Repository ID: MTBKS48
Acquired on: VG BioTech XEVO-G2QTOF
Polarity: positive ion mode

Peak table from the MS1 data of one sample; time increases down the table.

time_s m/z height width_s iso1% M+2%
661 171.148 5.2e2 2 - -
661 1103.604 4.7e2 1 81 -
661 659.449 4.1e2 1 - -
661 655.270 7.8e2 1 - -
661 963.499 6.3e2 2 - -
661 631.401 4.7e2 1 - -
661 333.299 4.2e2 1 - -
661 314.270 9.2e2 1 - -
661 147.931 8.0e2 4 - -
661 355.286 7.4e2 2 - -
661 363.249 6.1e2 1 - -
661 558.097 5.7e2 1 - -
661 641.422 5.1e2 1 - -
661 559.093 4.6e2 2 - -
661 815.429 4.0e2 5 - -
661 601.433 4.2e2 1 - -
662 482.402 1.0e3 1 - -
662 614.399 4.1e2 1 - -
662 417.281 3.9e2 1 - -
662 847.446 5.2e2 1 72 -
662 614.481 5.8e2 1 - -
662 757.552 4.7e2 2 - -
662 537.168 4.5e2 2 - -
662 186.100 1.0e3 2 - -
662 267.268 6.6e2 1 - -
662 146.978 4.8e2 1 - -
662 431.295 3.9e2 3 - -
662 635.418 8.6e2 1 - -
662 288.165 7.2e2 2 - -
662 157.104 5.7e2 1 - -
662 379.264 4.9e2 2 - -
662 717.571 8.2e2 5 - -
662 146.981 7.3e2 4 - -
662 591.386 1.0e3 2 - -
662 377.330 7.0e2 1 - -
662 101.072 6.0e2 2 - -
662 157.102 6.0e2 2 - -
662 384.228 5.9e2 1 - -
662 637.315 5.5e2 1 - -
662 817.429 4.3e2 1 - -
662 170.096 4.2e2 1 - -
662 203.105 8.1e2 2 - -
662 635.408 5.2e2 1 - -
662 538.165 3.9e2 2 - -
663 754.522 7.4e2 2 - -
663 559.099 6.6e2 1 - -
663 554.459 5.4e2 3 - -
663 267.265 4.2e2 1 - -
663 527.427 3.9e2 1 - -
663 448.299 4.8e2 1 - -
663 363.247 9.0e2 1 - -
663 554.511 8.4e2 1 - -
663 616.423 7.3e2 1 - -
663 130.073 5.2e2 1 - -
663 510.449 4.1e2 1 - -
663 526.429 7.4e2 1 - -
663 408.292 7.2e2 1 - -
663 371.249 4.2e2 1 - -
663 547.373 5.9e2 2 - -
663 548.352 4.4e2 0 - -
663 843.480 4.2e2 1 - -
663 559.089 5.1e2 3 - -
663 631.405 5.0e2 1 - -
663 482.407 6.7e2 2 - -
663 392.278 4.5e2 2 - -
663 618.424 4.0e2 3 - -
663 536.166 1.0e3 3 - -
663 843.461 8.8e2 1 - -
663 570.461 4.8e2 2 - -
663 635.395 4.1e2 1 - -
664 421.347 7.5e2 2 - -
664 203.108 4.7e2 1 - -
664 267.271 4.3e2 1 - -
664 282.278 4.2e2 1 - -
664 1005.519 4.0e2 2 - -
664 547.364 1.1e3 1 - -
664 421.353 1.1e3 3 - -
664 482.397 6.8e2 1 - -
664 315.195 6.8e2 3 - -
664 1008.552 3.9e2 1 72 -
664 554.517 7.4e2 3 - -
664 601.409 5.1e2 1 - -
664 583.415 3.9e2 1 - -
664 625.454 3.9e2 1 - -
664 460.312 7.7e2 2 - -
664 85.076 5.8e2 2 - -
664 1008.520 4.5e2 1 - -
664 467.416 7.7e2 1 - -
664 283.264 6.1e2 2 - -
664 377.335 5.9e2 1 - -
664 460.319 4.8e2 1 - -
664 482.417 4.3e2 1 - -
664 1005.501 4.2e2 1 - -
664 377.325 1.0e3 2 - -
664 371.256 5.1e2 2 - -
664 847.452 4.0e2 3 - -
664 415.285 1.1e3 2 - -
664 558.100 6.0e2 3 - -
664 186.098 5.9e2 1 - -
664 378.268 8.4e2 1 - -
